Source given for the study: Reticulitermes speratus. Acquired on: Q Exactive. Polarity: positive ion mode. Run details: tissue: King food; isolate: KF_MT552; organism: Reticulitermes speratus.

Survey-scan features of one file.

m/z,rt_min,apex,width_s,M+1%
329.1207,46.09,4.2e4,63,-
304.2924,46.14,5.6e4,18,-
846.7544,46.17,1.1e5,18,69
782.7230,46.17,6.9e4,24,-
820.7396,46.20,1.1e5,24,75
809.7436,46.20,4.3e4,10,-
287.2005,46.20,4.1e4,13,-
872.7707,46.34,1.5e5,11,61
304.1964,46.34,1.2e5,13,-
808.7397,46.34,1.0e5,22,-
447.3472,46.34,4.0e4,103,-
783.7278,46.36,4.0e4,21,-
432.2594,46.39,4.6e4,52,-
860.7704,46.45,5.4e4,12,-
346.1858,46.45,4.2e4,78,-
299.2581,46.48,5.2e4,32,-
302.2337,46.50,5.3e4,36,-
834.7550,46.61,7.2e4,11,57
406.2437,46.61,4.0e4,56,-
304.3011,46.66,1.8e5,6,-
304.1997,46.66,1.6e5,10,-
287.2693,46.66,4.6e4,31,-
385.2198,46.68,5.8e4,78,-
304.3174,46.68,5.0e4,36,-
287.2002,46.68,4.7e4,28,-
304.2871,46.71,4.4e4,30,-
304.1945,46.74,1.5e5,14,24
315.1796,46.77,4.1e4,17,-
796.7392,46.83,1.3e5,10,-
797.7424,46.83,1.0e5,9,-
823.7580,46.83,4.7e4,26,-
304.3071,46.89,1.5e5,12,-
297.0828,46.89,4.3e4,20,-
848.7709,46.91,1.8e5,16,69
822.7543,46.91,8.3e4,24,-
304.2039,46.91,4.9e4,8,-
288.2175,46.96,4.2e4,17,-
460.2924,46.99,4.0e4,25,-
304.2172,47.02,2.3e5,37,-
304.1980,47.08,1.2e5,13,-
287.2368,47.08,9.1e4,67,-
836.7706,47.14,5.4e4,24,-
862.7861,47.19,7.8e4,9,61
304.1896,47.23,1.4e5,21,-
304.3127,47.23,1.2e5,37,-
465.1446,47.23,3.9e4,39,-
304.3070,47.26,1.2e5,19,-
304.2970,47.26,9.7e4,9,-
810.7550,47.28,9.7e4,6,36
926.8169,47.28,4.5e4,21,-
304.2173,47.31,2.2e5,30,-
304.3024,47.37,1.2e5,37,-
265.2160,47.42,4.0e4,98,-
452.3220,47.45,4.1e4,63,-
287.2083,47.48,4.9e4,8,-
304.2177,47.50,2.1e5,19,-
282.2790,47.53,4.1e4,72,-
224.1857,47.55,7.7e4,754,-
304.2918,47.60,4.3e4,11,-
824.7706,47.74,1.1e5,8,63
251.0468,47.74,7.4e4,130,-
850.7861,47.79,1.4e5,6,53
304.3166,47.79,5.6e4,12,-
262.1285,47.87,4.5e4,8,-
304.3122,47.92,1.0e5,20,-
928.8334,47.92,5.1e4,8,93
274.2739,47.92,4.1e4,23,-
890.8181,48.01,5.5e4,15,-
304.1898,48.08,1.8e5,26,20
305.2322,48.08,6.5e4,13,-
287.1688,48.08,4.5e4,25,-
304.2991,48.12,1.2e5,26,-
304.2005,48.12,8.3e4,17,-
255.1590,48.18,4.3e4,21,-
304.2919,48.21,5.5e4,29,-
304.3061,48.27,1.3e5,41,-
304.1838,48.30,7.6e4,13,-
249.1847,48.32,5.9e4,180,-
564.3590,48.44,4.2e4,36,-
421.1499,48.47,4.2e4,76,-
304.1852,48.53,9.0e4,10,-
878.8171,48.59,1.1e5,10,74
305.2362,48.59,5.3e4,12,-
287.2373,48.61,8.8e4,157,-
305.2323,48.78,7.6e4,19,-
313.2731,48.78,4.8e4,21,-
287.2003,48.78,4.7e4,106,-
304.1885,48.87,1.3e5,33,-
304.3163,48.90,5.8e4,24,-
511.3280,48.97,4.0e4,21,-
304.2924,49.07,5.4e4,44,-
305.2362,49.10,5.0e4,19,-
304.1938,49.13,1.1e5,30,-
304.2872,49.16,4.8e4,25,-
304.2999,49.21,1.3e5,9,-
305.2322,49.21,7.2e4,19,-
269.2473,49.23,5.4e4,162,-
279.0938,49.28,4.2e4,27,-
833.2413,49.30,9.3e4,80,-
906.8487,49.33,1.1e5,8,87
